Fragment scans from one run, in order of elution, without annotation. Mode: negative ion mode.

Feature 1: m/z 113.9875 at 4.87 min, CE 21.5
m/z | I
113.9876 | 201
97.9298 | 667
73.0895 | 39
69.9976 | 967
68.9942 | 1000

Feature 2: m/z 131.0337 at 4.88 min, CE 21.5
m/z | I
131.0334 | 134
113.9249 | 1000
99.9243 | 355
98.9371 | 45
96.0443 | 43
87.0437 | 256
85.0644 | 105

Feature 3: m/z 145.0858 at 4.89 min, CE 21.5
m/z | I
116.9271 | 35
116.9194 | 104
115.9193 | 1000
101.9323 | 86
101.0594 | 36
100.9321 | 769
99.9241 | 73
83.0487 | 24

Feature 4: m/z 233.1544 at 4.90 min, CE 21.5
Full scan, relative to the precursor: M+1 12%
m/z | I
233.1542 | 1000
202.1286 | 6
188.9422 | 8
159.0651 | 13
136.9537 | 7
115.0209 | 7
83.0486 | 11
66.9639 | 6
56.9130 | 6

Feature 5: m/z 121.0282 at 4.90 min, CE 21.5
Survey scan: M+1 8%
m/z | I
121.0281 | 1000
102.0408 | 18
100.9238 | 23
94.0282 | 52
66.9680 | 25

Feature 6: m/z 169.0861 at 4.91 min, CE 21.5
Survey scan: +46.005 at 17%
m/z | I
169.0856 | 390
125.0958 | 1000
125.0600 | 83
97.0643 | 47
77.0371 | 39

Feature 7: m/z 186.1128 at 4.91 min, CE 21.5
m/z | I
186.1126 | 1000
158.8916 | 79
142.8969 | 49
142.0946 | 46
141.9039 | 28
125.0958 | 617
99.9241 | 28
71.0471 | 81
71.0427 | 46

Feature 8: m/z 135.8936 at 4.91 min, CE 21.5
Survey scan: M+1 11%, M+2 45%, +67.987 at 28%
m/z | I
135.8935 | 1000
116.3452 | 39
104.6375 | 45
99.9244 | 53
71.2801 | 36
70.2431 | 215
70.2388 | 115

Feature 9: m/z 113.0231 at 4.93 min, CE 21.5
m/z | I
68.9942 | 1000

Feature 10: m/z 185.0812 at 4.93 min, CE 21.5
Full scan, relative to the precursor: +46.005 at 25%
m/z | I
185.0812 | 726
156.8936 | 442
141.9037 | 66
141.0909 | 1000
140.8982 | 344
127.8877 | 77
125.0961 | 157
123.0795 | 96
116.9271 | 98

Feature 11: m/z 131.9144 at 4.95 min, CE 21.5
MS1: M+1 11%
m/z | I
115.9193 | 1000
100.9321 | 72
99.9244 | 66

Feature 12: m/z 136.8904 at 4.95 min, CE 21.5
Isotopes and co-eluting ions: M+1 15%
m/z | I
136.8905 | 1000
93.0439 | 16
93.0330 | 104
64.0012 | 12
53.0019 | 15

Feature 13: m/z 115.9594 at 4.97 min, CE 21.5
m/z | I
115.9616 | 47
99.9243 | 1000
70.3842 | 159

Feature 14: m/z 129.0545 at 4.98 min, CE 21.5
m/z | I
129.0544 | 411
113.1217 | 202
101.0224 | 280
99.9244 | 721
85.0279 | 1000
84.9836 | 283
68.0347 | 203

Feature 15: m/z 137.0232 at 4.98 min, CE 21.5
m/z | I
137.0235 | 1000
93.0332 | 926
77.9452 | 110

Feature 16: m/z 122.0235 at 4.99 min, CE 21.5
m/z | I
122.0234 | 1000
95.0122 | 56
94.0284 | 335
71.0139 | 303
71.0109 | 57

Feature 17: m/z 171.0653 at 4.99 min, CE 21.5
m/z | I
171.0657 | 384
153.8582 | 70
127.1115 | 167
127.0750 | 1000
111.0804 | 152
109.0645 | 77
99.9248 | 82
78.9781 | 62
65.0212 | 67
59.0124 | 73

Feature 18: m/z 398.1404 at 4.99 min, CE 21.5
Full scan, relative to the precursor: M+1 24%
m/z | I
353.1429 | 1000
289.9501 | 83
186.9194 | 83
144.9223 | 349
115.9194 | 295
100.9319 | 115
99.9243 | 468
70.0536 | 77

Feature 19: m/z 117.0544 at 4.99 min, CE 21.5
m/z | I
100.9245 | 167
99.9243 | 1000
73.0278 | 49

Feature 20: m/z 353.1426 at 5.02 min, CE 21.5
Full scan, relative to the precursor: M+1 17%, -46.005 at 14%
m/z | I
353.1428 | 1000
116.9273 | 105
99.9241 | 27

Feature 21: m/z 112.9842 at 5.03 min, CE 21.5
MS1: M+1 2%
m/z | I
112.9842 | 103
68.9942 | 1000

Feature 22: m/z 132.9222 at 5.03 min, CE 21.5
m/z | I
132.9221 | 181
116.9194 | 44
115.9193 | 1000
100.9320 | 85

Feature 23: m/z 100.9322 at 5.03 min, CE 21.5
m/z | I
100.9321 | 1000
100.9246 | 259
100.9013 | 5
99.9243 | 267

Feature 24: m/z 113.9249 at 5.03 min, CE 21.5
m/z | I
113.9249 | 1000
97.9299 | 113
69.9976 | 168
68.9942 | 206
52.0725 | 6

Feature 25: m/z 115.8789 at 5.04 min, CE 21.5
m/z | I
99.9243 | 1000
70.4326 | 166

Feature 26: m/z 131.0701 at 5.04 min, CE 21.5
m/z | I
131.0700 | 157
113.9248 | 1000
99.9244 | 390
98.9378 | 40
87.0438 | 221
85.0645 | 104
70.9285 | 96
70.9242 | 103

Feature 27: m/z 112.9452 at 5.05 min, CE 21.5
m/z | I
68.9942 | 1000

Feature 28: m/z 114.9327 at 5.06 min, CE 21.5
m/z | I
114.9327 | 1000
99.9243 | 864
97.9300 | 112
71.0831 | 51
68.9942 | 76

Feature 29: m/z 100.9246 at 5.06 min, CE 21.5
m/z | I
100.9246 | 1000
70.9044 | 44

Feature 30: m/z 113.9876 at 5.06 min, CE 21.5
m/z | I
113.9876 | 140
97.9298 | 538
69.9976 | 903
69.0741 | 39
68.9942 | 1000

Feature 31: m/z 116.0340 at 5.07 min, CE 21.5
m/z | I
100.9244 | 60
99.9244 | 1000

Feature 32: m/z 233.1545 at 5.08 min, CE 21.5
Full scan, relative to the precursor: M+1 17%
m/z | I
233.1543 | 1000
212.7936 | 8
189.8097 | 8
165.8784 | 7
164.8136 | 8
159.0653 | 15
129.0183 | 8
99.0064 | 6
83.0485 | 14
63.9221 | 5
57.0329 | 6

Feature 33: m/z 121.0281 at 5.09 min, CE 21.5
m/z | I
121.0282 | 1000
94.0283 | 55
79.0513 | 30
78.9049 | 18
70.8840 | 127
54.0309 | 19

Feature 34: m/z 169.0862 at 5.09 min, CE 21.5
m/z | I
169.0860 | 395
134.8936 | 44
125.0959 | 1000
125.0595 | 65
108.9336 | 44
97.0641 | 62
71.0488 | 84
52.0172 | 42

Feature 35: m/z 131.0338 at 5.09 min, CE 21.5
m/z | I
131.0336 | 91
113.9249 | 1000
99.9243 | 355
98.9377 | 56
87.0437 | 306
85.0644 | 112

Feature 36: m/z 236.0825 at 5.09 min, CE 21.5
m/z | I
236.0826 | 254
199.8505 | 217
178.0401 | 1000
176.0245 | 594
174.0085 | 338
145.9298 | 305
123.9453 | 180
103.9188 | 564
91.9302 | 208

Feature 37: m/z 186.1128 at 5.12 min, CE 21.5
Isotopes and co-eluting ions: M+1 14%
m/z | I
186.1127 | 1000
158.8918 | 72
142.8962 | 29
142.0943 | 27
141.9041 | 40
125.0959 | 697
99.9241 | 36

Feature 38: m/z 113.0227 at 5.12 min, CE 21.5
m/z | I
68.9942 | 1000

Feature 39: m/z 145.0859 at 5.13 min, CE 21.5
m/z | I
116.9273 | 44
116.9193 | 91
115.9193 | 1000
101.9324 | 122
101.0591 | 22
100.9321 | 844
99.9246 | 73
83.0488 | 21

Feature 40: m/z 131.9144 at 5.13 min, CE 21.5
m/z | I
115.9193 | 1000
100.9323 | 63
99.9244 | 70

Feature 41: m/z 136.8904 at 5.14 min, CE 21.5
m/z | I
136.8905 | 1000
93.0333 | 58
67.0321 | 6

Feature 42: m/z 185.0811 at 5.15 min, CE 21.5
m/z | I
185.0807 | 783
156.8935 | 500
141.0908 | 1000
140.8988 | 313
140.8663 | 89
138.8886 | 76
125.0958 | 317
123.9153 | 63
123.0802 | 107
99.9242 | 122
77.9301 | 59
60.9238 | 66
52.9855 | 73
50.9343 | 61

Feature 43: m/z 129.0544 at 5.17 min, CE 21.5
m/z | I
129.0543 | 346
101.0227 | 352
99.9243 | 1000
85.0280 | 770
84.9835 | 296
84.9370 | 187

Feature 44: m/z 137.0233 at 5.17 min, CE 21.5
m/z | I
137.0232 | 640
93.0451 | 114
93.0331 | 735
75.8773 | 73
74.8867 | 74
69.9279 | 1000

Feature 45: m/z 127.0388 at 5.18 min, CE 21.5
m/z | I
127.0389 | 712
83.0486 | 1000

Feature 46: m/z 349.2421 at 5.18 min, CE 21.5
m/z | I
349.2417 | 1000
103.2559 | 25
103.0833 | 25
102.2074 | 24
95.5696 | 24
71.1959 | 49
71.1927 | 104
71.1872 | 44
69.3538 | 25
62.5154 | 23
60.8699 | 27
58.9124 | 25

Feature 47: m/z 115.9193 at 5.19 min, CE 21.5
m/z | I
115.9193 | 1000
99.9243 | 119

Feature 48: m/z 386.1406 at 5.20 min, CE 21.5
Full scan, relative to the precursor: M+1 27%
m/z | I
341.1425 | 1000
329.7854 | 49
286.9561 | 52
284.6984 | 53
199.8496 | 91
150.0378 | 45
144.9223 | 419
115.9191 | 280
100.9319 | 174
99.9243 | 557
96.0081 | 40

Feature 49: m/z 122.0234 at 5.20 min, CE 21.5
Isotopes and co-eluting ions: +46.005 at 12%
m/z | I
122.0235 | 1000
104.7922 | 59
94.0283 | 359
70.4236 | 402
65.5280 | 51
63.8302 | 51
56.1988 | 53

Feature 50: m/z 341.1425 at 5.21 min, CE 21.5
m/z | I
341.1425 | 1000
297.2422 | 16
288.1196 | 10
251.8608 | 13
236.2108 | 15
207.8725 | 37
206.8736 | 67
193.9253 | 63
192.9284 | 68
192.0799 | 13
149.9357 | 52
147.9200 | 13
146.9221 | 107
133.0670 | 11
116.9272 | 63
115.9191 | 15
91.8784 | 13
90.9319 | 51
89.9238 | 13

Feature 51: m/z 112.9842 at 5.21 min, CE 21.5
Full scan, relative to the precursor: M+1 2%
m/z | I
112.9842 | 108
68.9942 | 1000

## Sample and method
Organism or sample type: Solanum lycopersicum
Mass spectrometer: Thermo Q Exactive Plus Orbitrap
Treatment: hypoxia (48 h waterlogging)
Material: roots
Method: C30 reversed phase, negative mode
Strain: Moneymaker
Extract: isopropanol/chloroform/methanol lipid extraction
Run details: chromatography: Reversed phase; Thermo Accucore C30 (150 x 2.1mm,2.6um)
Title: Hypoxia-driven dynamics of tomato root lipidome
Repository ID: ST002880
